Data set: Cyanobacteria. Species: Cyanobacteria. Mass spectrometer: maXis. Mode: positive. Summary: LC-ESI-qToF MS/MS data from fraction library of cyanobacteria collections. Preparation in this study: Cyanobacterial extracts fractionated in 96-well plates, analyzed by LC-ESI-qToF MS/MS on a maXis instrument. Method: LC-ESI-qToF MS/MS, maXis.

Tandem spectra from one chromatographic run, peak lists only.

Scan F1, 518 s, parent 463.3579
<pre>
104.044	550
232.962	572
242.279	999
244.978	527
270.324	494
297.237	494
330.932	505
378.132	516
394.213	483
398.303	539
427.260	527
440.217	617
443.359	494
460.430	583
</pre>

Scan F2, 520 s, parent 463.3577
<pre>
105.017	728
197.089	864
207.916	728
283.097	796
338.802	762
342.660	813
349.067	694
380.256	711
383.184	779
393.227	999
417.216	796
461.092	796
461.327	897
461.751	779
</pre>

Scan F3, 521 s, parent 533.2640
<pre>
141.062	500
211.142	657
221.158	526
265.986	473
275.199	578
277.177	491
313.173	508
447.821	464
477.267	473
501.229	657
515.240	999
517.258	666
531.323	762
531.357	736
</pre>

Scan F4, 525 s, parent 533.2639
<pre>
362.290	93
459.257	82
461.231	75
472.251	80
477.268	76
486.207	77
487.246	91
500.215	247
505.256	98
506.255	74
515.242	999
516.245	481
517.251	205
531.234	75
</pre>

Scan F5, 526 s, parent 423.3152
<pre>
117.023	768
135.115	749
139.147	826
149.039	922
202.975	903
220.079	845
234.154	922
247.246	999
257.145	845
305.211	807
307.233	942
359.414	788
392.237	922
421.312	961
</pre>

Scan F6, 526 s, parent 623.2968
<pre>
478.231	283
485.233	417
487.251	287
495.267	283
515.248	653
521.244	381
522.264	307
531.233	999
533.252	492
550.255	614
551.264	444
552.263	649
559.226	712
560.230	299
</pre>

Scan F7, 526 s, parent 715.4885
<pre>
135.080	658
225.145	658
279.187	759
314.857	797
365.295	797
378.256	999
384.202	721
390.096	670
505.278	847
531.361	784
611.402	670
626.833	708
711.424	948
713.428	683
</pre>

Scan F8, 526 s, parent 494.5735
<pre>
95.082	400
125.092	408
172.114	400
220.927	350
235.200	366
241.273	350
243.032	358
270.303	624
279.189	383
288.934	441
321.232	350
325.240	408
437.237	375
449.255	999
</pre>

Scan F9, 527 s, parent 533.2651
<pre>
471.249	51
485.194	43
486.208	42
487.247	72
489.256	50
500.218	244
501.222	76
502.228	47
505.256	117
506.259	63
515.242	999
516.243	333
517.251	87
518.243	45
</pre>

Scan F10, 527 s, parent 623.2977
<pre>
476.226	661
477.228	560
485.227	513
486.242	560
531.241	722
541.220	479
549.241	999
559.232	709
560.238	547
577.242	432
605.276	628
606.287	574
621.343	506
621.511	479
</pre>

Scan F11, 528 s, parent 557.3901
<pre>
163.147	320
207.099	999
275.107	260
301.211	360
320.195	265
321.177	270
343.227	285
373.263	290
419.242	550
420.245	265
421.287	365
537.223	435
538.231	365
555.234	764
</pre>

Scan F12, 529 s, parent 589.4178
<pre>
131.084	81
279.193	112
287.170	75
318.111	72
331.179	102
334.206	145
347.143	90
450.271	73
493.256	78
533.364	85
552.432	81
574.332	76
587.386	999
587.476	96
</pre>

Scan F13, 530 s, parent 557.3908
<pre>
111.080	756
179.103	728
197.114	771
207.097	885
207.173	714
301.211	756
418.065	642
421.294	999
439.766	856
489.554	913
538.344	899
549.143	657
555.235	785
555.327	785
</pre>

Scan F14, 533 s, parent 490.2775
<pre>
108.082	405
148.073	522
167.074	495
207.173	468
216.922	450
220.933	432
247.136	459
269.151	432
279.191	999
306.236	450
356.917	414
365.306	432
387.279	837
485.284	522
</pre>

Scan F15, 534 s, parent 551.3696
<pre>
207.119	106
282.050	108
447.183	130
461.191	126
476.218	206
477.262	140
479.265	100
488.221	126
493.269	98
503.238	229
505.250	131
521.250	219
549.245	999
549.374	123
</pre>

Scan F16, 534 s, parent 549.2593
<pre>
279.193	235
395.216	325
420.228	211
421.243	271
461.193	379
475.210	218
476.219	999
477.221	439
478.259	318
481.259	235
489.225	281
503.243	412
504.245	596
521.253	533
</pre>

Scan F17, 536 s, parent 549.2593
<pre>
274.194	218
461.197	379
462.196	402
475.248	239
476.218	999
477.223	584
477.259	324
490.224	197
503.241	449
504.250	420
506.220	233
521.251	459
522.262	503
523.258	205
</pre>

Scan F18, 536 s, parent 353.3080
<pre>
121.101	521
133.981	488
177.116	577
211.250	610
224.096	455
267.176	477
267.248	488
292.354	455
294.803	488
311.167	466
314.300	488
331.295	488
351.203	999
351.265	854
</pre>

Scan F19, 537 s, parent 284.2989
<pre>
102.088	468
119.080	427
123.081	500
133.083	510
135.115	520
165.169	468
167.145	999
179.180	520
216.135	593
223.116	531
229.150	427
242.884	468
247.240	468
275.913	448
</pre>

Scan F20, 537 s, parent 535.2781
<pre>
249.130	302
279.161	302
319.796	351
433.201	401
434.248	382
435.251	364
447.216	425
470.259	345
501.212	351
507.270	684
508.269	462
515.243	690
516.239	746
533.252	999
</pre>

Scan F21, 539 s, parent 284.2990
<pre>
82.042	878
107.094	999
113.095	844
117.090	810
137.023	896
144.140	810
158.152	792
179.183	810
209.123	862
215.056	999
220.000	775
239.194	896
247.233	999
269.929	827
</pre>

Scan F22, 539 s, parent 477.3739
<pre>
71.096	536
149.090	577
184.006	474
276.145	494
306.285	597
351.239	484
375.282	762
418.103	505
433.702	628
439.245	546
441.271	844
459.282	628
475.161	515
475.277	999
</pre>

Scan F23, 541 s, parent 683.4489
<pre>
154.084	88
158.065	83
310.844	81
353.303	999
354.308	277
357.199	86
375.333	108
467.290	88
473.346	83
515.196	108
518.223	100
589.240	88
615.277	115
681.286	116
</pre>

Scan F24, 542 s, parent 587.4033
<pre>
187.052	239
209.138	182
257.123	202
279.194	215
331.188	999
332.193	326
381.241	205
460.215	202
504.846	172
524.341	313
539.299	182
566.274	175
584.365	296
585.393	245
</pre>

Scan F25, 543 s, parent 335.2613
<pre>
121.102	619
141.062	633
250.861	563
265.971	563
279.958	563
292.228	704
295.158	563
316.693	999
318.193	746
</pre>

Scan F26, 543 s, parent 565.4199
<pre>
133.099	239
139.074	180
151.109	175
161.090	229
207.177	173
211.131	204
273.187	242
291.194	555
292.195	182
309.206	999
310.209	314
319.263	134
430.911	217
563.385	145
</pre>

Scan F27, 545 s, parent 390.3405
<pre>
130.987	738
163.111	680
184.886	999
229.758	695
252.872	594
256.315	753
297.999	651
301.894	637
311.243	767
329.008	579
335.254	622
370.703	724
371.238	898
381.079	680
</pre>

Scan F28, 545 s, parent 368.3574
<pre>
128.110	79
142.123	89
198.183	70
204.107	99
205.189	100
220.933	87
226.214	85
252.227	89
262.169	83
301.172	91
301.887	73
330.063	77
336.323	999
337.332	182
</pre>

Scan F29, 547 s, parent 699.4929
<pre>
161.130	411
226.951	999
288.921	595
294.940	448
425.942	419
430.912	507
489.277	433
498.898	463
693.394	419
696.502	411
697.297	514
697.448	712
697.468	485
697.682	456
</pre>

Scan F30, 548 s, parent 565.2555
<pre>
362.927	462
395.213	462
420.227	382
452.220	753
475.247	548
489.215	394
493.262	399
494.258	462
503.245	428
521.254	999
522.255	439
537.248	787
538.248	559
563.401	702
</pre>

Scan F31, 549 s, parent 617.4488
<pre>
263.126	145
279.195	364
280.199	152
343.240	147
359.219	204
361.236	999
438.308	132
448.227	132
449.176	132
480.313	137
556.451	142
601.454	137
615.382	170
615.424	385
</pre>

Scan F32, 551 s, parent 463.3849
<pre>
109.061	355
127.962	348
177.130	441
235.246	348
242.282	521
256.963	376
270.309	391
322.793	362
333.241	557
399.359	962
445.366	999
445.820	355
446.369	782
448.475	427
</pre>

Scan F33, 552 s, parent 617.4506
<pre>
139.088	57
275.199	86
279.191	364
280.194	170
304.237	66
343.219	66
361.234	999
362.236	261
548.352	70
614.339	136
614.492	66
615.382	62
615.434	86
615.497	57
</pre>

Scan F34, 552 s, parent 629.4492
<pre>
149.095	376
207.098	503
254.283	398
277.104	458
288.928	353
394.290	330
409.233	413
419.225	511
445.326	999
445.390	353
506.356	413
534.339	368
613.357	353
627.393	638
</pre>

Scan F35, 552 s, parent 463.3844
<pre>
93.063	316
133.088	322
167.078	328
177.090	999
185.092	300
232.051	300
239.791	272
309.284	322
317.302	344
319.227	394
385.338	283
417.373	477
445.367	966
446.359	405
</pre>

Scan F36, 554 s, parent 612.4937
<pre>
105.068	184
189.164	235
199.127	192
257.186	198
257.209	168
275.199	695
276.201	187
279.193	214
303.231	267
304.238	353
321.241	999
322.244	563
361.234	599
545.421	227
</pre>

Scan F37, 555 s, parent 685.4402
<pre>
147.123	58
197.143	60
214.083	65
226.948	82
279.189	90
289.144	61
317.703	59
361.240	136
460.312	60
560.764	62
617.436	999
618.440	262
619.443	136
683.433	290
</pre>

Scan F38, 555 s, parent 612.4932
<pre>
123.046	183
189.162	221
207.172	206
257.204	209
275.200	712
276.201	238
279.198	221
303.229	709
321.242	999
322.244	421
341.203	206
361.235	581
447.343	302
577.452	189
</pre>

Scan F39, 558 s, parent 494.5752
<pre>
117.073	201
226.952	438
288.917	454
301.163	197
310.189	178
346.396	178
357.884	178
374.269	178
408.792	178
453.791	190
465.253	193
491.383	904
492.387	999
492.555	450
</pre>

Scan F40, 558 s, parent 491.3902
<pre>
133.064	697
221.147	904
242.288	761
242.931	856
271.154	666
279.184	999
347.278	761
426.335	666
433.256	745
471.789	666
484.576	761
488.320	824
488.373	761
489.321	666
</pre>

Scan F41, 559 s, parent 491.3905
<pre>
171.025	832
200.096	799
226.952	999
242.289	749
282.890	699
379.462	683
405.154	733
422.298	699
449.281	699
452.158	733
474.456	733
488.382	749
489.326	882
489.777	733
</pre>

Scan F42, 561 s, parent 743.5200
<pre>
147.087	559
158.962	820
167.055	713
173.079	618
210.111	654
243.949	559
250.165	571
378.253	583
385.233	547
449.875	606
667.465	595
740.407	725
741.431	797
741.474	999
</pre>

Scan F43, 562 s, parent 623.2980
<pre>
459.211	145
486.208	152
486.242	183
498.234	134
503.237	282
545.253	999
546.257	456
555.314	139
564.286	165
573.248	717
574.250	235
589.365	139
605.272	429
606.278	159
</pre>

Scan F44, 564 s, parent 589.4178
<pre>
109.059	443
129.987	478
171.102	426
172.114	443
226.952	782
247.123	487
279.182	521
333.199	999
353.300	452
453.302	460
525.297	573
556.350	434
572.179	469
587.408	625
</pre>

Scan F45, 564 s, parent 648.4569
<pre>
135.006	536
158.984	548
181.119	548
298.212	548
317.203	573
394.262	634
442.864	999
462.284	646
554.179	609
599.428	585
613.288	597
645.423	768
646.271	914
646.432	987
</pre>

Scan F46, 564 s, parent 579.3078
<pre>
226.950	292
461.229	255
463.222	221
467.267	200
477.253	282
533.261	251
551.309	418
552.273	258
561.281	999
562.282	686
563.280	295
564.305	211
577.249	234
577.289	204
</pre>

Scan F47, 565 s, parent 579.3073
<pre>
407.218	176
435.220	221
450.241	185
460.226	694
461.230	470
462.234	241
473.226	201
476.260	182
505.245	173
523.295	168
533.258	330
561.285	999
562.286	336
564.273	285
</pre>

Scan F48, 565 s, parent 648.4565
<pre>
131.092	684
158.969	697
159.079	644
175.957	723
198.997	618
226.953	868
347.143	644
362.070	684
509.257	763
559.265	631
605.887	631
625.403	618
643.465	618
645.372	999
</pre>

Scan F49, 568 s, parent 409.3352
<pre>
214.165	343
237.084	418
273.983	462
318.304	343
321.158	380
325.169	321
326.286	321
368.237	425
371.164	321
372.166	321
378.215	350
401.417	470
406.726	388
407.186	999
</pre>

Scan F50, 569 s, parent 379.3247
<pre>
117.053	721
149.025	753
151.075	753
180.181	655
195.136	835
215.057	851
255.199	786
269.763	753
296.154	688
311.020	999
311.203	671
334.844	671
376.242	901
377.192	704
</pre>

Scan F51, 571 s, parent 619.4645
<pre>
117.092	534
161.092	421
192.943	421
264.127	491
279.203	754
333.073	438
345.907	429
363.246	622
418.051	412
430.919	438
463.135	710
601.420	727
617.230	517
617.430	999
</pre>

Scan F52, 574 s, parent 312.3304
<pre>
109.099	612
186.998	462
226.947	687
243.930	475
251.091	450
258.148	562
272.144	512
274.870	475
280.261	562
285.023	562
296.267	500
309.160	537
310.131	487
310.313	999
</pre>

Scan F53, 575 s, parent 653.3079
<pre>
226.956	55
279.188	57
421.235	74
447.219	57
451.216	53
466.235	107
503.241	104
549.281	104
550.293	52
561.257	62
620.408	90
620.900	61
636.304	56
653.298	999
</pre>

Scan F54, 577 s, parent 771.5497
<pre>
226.950	999
253.158	277
289.930	313
367.325	307
454.935	313
498.894	662
565.350	307
566.884	295
595.145	283
609.363	343
634.818	295
636.343	277
649.769	295
769.524	295
</pre>

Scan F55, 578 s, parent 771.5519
<pre>
138.102	248
226.947	999
361.219	215
362.924	252
411.245	237
419.141	218
430.914	374
469.788	218
566.887	344
688.381	366
702.868	218
728.164	215
767.535	267
769.528	574
</pre>

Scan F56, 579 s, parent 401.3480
<pre>
168.091	454
173.126	446
177.124	396
189.132	413
201.162	405
213.164	421
265.961	603
271.206	471
317.282	405
381.352	570
383.335	900
384.219	487
392.282	479
399.273	999
</pre>

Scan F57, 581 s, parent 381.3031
<pre>
105.064	999
111.115	782
125.130	982
131.087	849
219.077	949
264.933	866
282.254	899
315.151	849
337.212	766
344.169	799
369.954	932
379.196	882
379.276	849
379.330	766
</pre>

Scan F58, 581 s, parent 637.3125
<pre>
158.967	283
226.949	421
422.241	188
430.915	279
473.236	245
513.233	204
549.288	220
559.272	999
560.272	405
561.282	302
579.286	204
588.258	286
619.290	358
620.291	188
</pre>

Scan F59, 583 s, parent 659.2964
<pre>
167.070	314
253.919	354
299.107	331
403.261	451
513.250	285
536.219	285
540.214	308
547.910	285
583.271	285
599.260	428
627.255	394
628.249	359
657.253	377
657.379	999
</pre>

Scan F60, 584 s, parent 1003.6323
<pre>
226.953	34
293.065	20
452.144	22
522.462	24
604.120	26
610.147	22
627.254	34
628.242	21
659.281	999
660.284	322
661.289	136
</pre>

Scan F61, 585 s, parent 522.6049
<pre>
165.092	410
173.131	410
184.892	342
207.130	376
215.091	418
252.879	461
268.299	410
270.315	999
279.225	342
367.316	393
369.719	564
437.195	436
485.801	359
520.587	632
</pre>

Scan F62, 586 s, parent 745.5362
<pre>
133.087	349
226.949	319
391.209	265
399.270	271
406.311	295
472.899	295
473.925	331
660.157	295
711.505	265
735.483	277
741.483	542
742.495	301
743.419	571
743.496	999
</pre>

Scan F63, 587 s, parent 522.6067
<pre>
184.889	480
263.173	529
388.843	793
399.246	500
406.344	519
479.370	509
503.310	509
504.307	803
519.360	617
519.569	999
519.837	529
520.328	715
520.402	548
520.578	636
</pre>

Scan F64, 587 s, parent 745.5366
<pre>
117.070	626
200.950	879
227.961	530
229.189	650
235.145	530
252.873	590
407.299	662
430.919	541
446.235	662
466.527	554
547.346	746
661.366	530
742.456	951
743.503	999
</pre>

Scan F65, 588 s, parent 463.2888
<pre>
180.895	277
185.924	282
188.096	256
227.163	293
240.264	251
242.288	403
255.946	261
270.315	261
274.187	309
307.191	298
325.057	324
390.120	251
393.210	366
463.291	999
</pre>

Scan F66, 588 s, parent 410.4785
<pre>
76.916	424
169.101	616
179.098	444
203.182	444
249.212	464
301.285	525
319.294	999
329.916	424
336.320	989
343.136	434
371.163	767
373.111	444
407.308	747
408.305	676
</pre>

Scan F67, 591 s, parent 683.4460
<pre>
147.078	878
174.948	758
257.829	723
305.130	809
313.133	758
359.207	775
470.842	758
511.341	775
524.303	861
549.169	741
550.180	826
614.424	792
631.412	723
681.413	999
</pre>

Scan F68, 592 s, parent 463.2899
<pre>
226.950	607
356.237	632
373.707	582
375.252	620
382.228	999
397.245	531
415.223	620
419.313	531
430.914	645
456.277	582
460.201	632
461.128	632
461.259	657
461.431	518
</pre>

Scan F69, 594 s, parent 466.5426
<pre>
149.029	409
209.820	295
242.282	570
243.280	349
265.957	322
268.143	302
307.167	355
361.723	329
400.818	375
428.286	342
463.292	771
463.780	999
464.311	918
464.784	375
</pre>

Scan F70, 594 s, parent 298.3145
<pre>
117.023	704
130.119	606
133.977	589
175.098	999
184.888	573
210.161	786
215.886	884
227.949	639
240.239	589
243.126	835
</pre>

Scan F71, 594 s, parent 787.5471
<pre>
128.947	485
176.035	552
200.947	475
223.131	456
226.951	475
265.958	727
401.951	456
560.400	485
613.402	465
753.503	465
773.416	514
783.499	504
784.436	456
785.513	999
</pre>

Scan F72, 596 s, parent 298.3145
<pre>
173.129	999
242.245	768
256.255	749
296.147	961
</pre>

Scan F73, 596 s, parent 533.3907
<pre>
195.098	695
235.094	999
287.208	478
318.781	340
355.219	362
381.096	340
393.311	319
484.785	369
492.573	304
499.256	333
530.372	319
530.423	340
530.473	348
531.356	855
</pre>

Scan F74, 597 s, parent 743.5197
<pre>
129.984	555
151.111	617
158.964	604
200.949	999
218.935	543
244.857	629
264.933	567
281.228	543
404.937	592
502.431	543
597.198	617
606.216	679
661.227	555
722.356	617
</pre>

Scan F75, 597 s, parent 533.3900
<pre>
177.087	353
195.101	511
221.069	383
226.950	353
234.870	353
235.094	999
360.316	683
400.989	368
466.313	323
488.257	383
494.531	360
531.261	360
531.357	533
531.561	368
</pre>

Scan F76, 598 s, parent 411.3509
<pre>
108.089	564
116.060	564
129.985	948
190.133	602
213.047	589
282.170	589
291.164	666
352.288	973
372.177	576
390.843	589
391.107	640
409.215	589
409.282	589
409.321	999
</pre>

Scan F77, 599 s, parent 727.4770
<pre>
148.066	590
155.061	647
171.115	590
192.122	636
252.876	817
278.900	624
411.344	681
536.270	931
576.721	636
625.563	886
657.367	602
685.436	999
687.404	636
725.486	920
</pre>

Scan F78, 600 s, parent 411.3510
<pre>
209.040	999
225.056	802
236.928	720
242.286	737
274.108	901
303.734	754
343.376	802
354.215	835
365.020	720
370.329	720
371.155	884
393.729	802
408.354	966
409.185	737
</pre>

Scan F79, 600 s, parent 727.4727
<pre>
93.069	296
204.103	296
226.951	456
316.275	339
455.894	389
521.863	321
576.387	302
592.811	401
595.387	296
658.378	456
659.520	308
685.425	333
712.792	345
725.493	999
</pre>

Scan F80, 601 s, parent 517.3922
<pre>
90.972	88
205.159	94
243.946	90
304.237	96
335.208	94
381.302	92
404.205	98
411.361	107
437.404	96
485.285	117
485.408	88
498.341	98
515.376	88
517.385	999
</pre>

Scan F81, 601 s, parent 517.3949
<pre>
242.977	445
277.191	445
279.182	445
316.208	427
366.331	563
379.915	999
413.250	436
474.350	509
488.965	509
503.307	554
514.288	491
514.531	491
515.280	809
515.351	563
</pre>

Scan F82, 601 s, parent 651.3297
<pre>
158.960	208
326.807	171
463.207	196
474.236	211
531.214	176
531.251	253
559.274	999
560.273	649
561.268	384
579.292	194
605.279	188
633.292	213
634.315	299
649.321	174
</pre>

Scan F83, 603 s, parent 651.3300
<pre>
459.223	95
473.237	93
474.249	110
503.245	95
515.250	99
549.282	139
559.271	999
560.272	410
560.332	106
561.274	128
587.267	240
633.302	629
634.310	277
635.310	106
</pre>

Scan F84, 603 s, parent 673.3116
<pre>
226.942	563
292.133	563
365.005	563
537.226	689
583.267	850
599.261	850
601.270	896
610.251	620
627.265	701
628.263	666
655.293	781
670.425	781
671.399	999
671.494	919
</pre>

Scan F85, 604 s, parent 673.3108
<pre>
120.098	474
123.118	491
158.961	736
336.929	525
469.907	550
515.330	491
599.264	999
601.278	863
656.291	525
669.412	482
670.371	660
671.326	525
671.388	677
671.435	863
</pre>

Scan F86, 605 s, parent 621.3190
<pre>
434.242	117
459.216	185
460.220	185
461.231	467
462.228	151
505.222	144
533.251	329
547.260	338
561.284	999
562.286	521
593.270	249
617.474	119
618.428	234
619.403	119
</pre>

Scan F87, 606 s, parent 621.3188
<pre>
459.214	85
460.222	185
461.228	202
462.238	68
473.233	69
487.245	69
505.219	129
533.249	211
534.252	74
561.282	999
562.287	597
563.290	131
592.264	70
593.271	264
</pre>

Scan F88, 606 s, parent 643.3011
<pre>
119.081	285
173.078	569
200.975	285
202.082	272
284.269	278
288.906	272
306.887	285
330.171	291
437.165	267
479.181	272
539.249	285
547.251	272
639.405	666
640.402	999
</pre>

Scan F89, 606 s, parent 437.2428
<pre>
134.092	999
149.026	619
185.886	704
187.191	520
232.973	549
291.224	535
301.137	535
301.175	619
320.858	704
346.776	661
350.064	535
431.937	563
434.248	563
435.307	563
</pre>

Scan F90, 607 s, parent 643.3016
<pre>
135.013	342
173.077	835
181.125	329
226.948	322
307.118	301
309.186	404
328.121	301
342.008	315
495.314	383
544.880	322
612.391	315
640.406	952
641.419	999
641.598	342
</pre>

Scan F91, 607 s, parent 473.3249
<pre>
133.084	146
249.066	160
257.176	117
305.126	646
305.178	122
306.131	158
361.192	452
362.194	277
417.253	425
418.261	441
450.842	106
471.243	106
471.298	110
473.319	999
</pre>
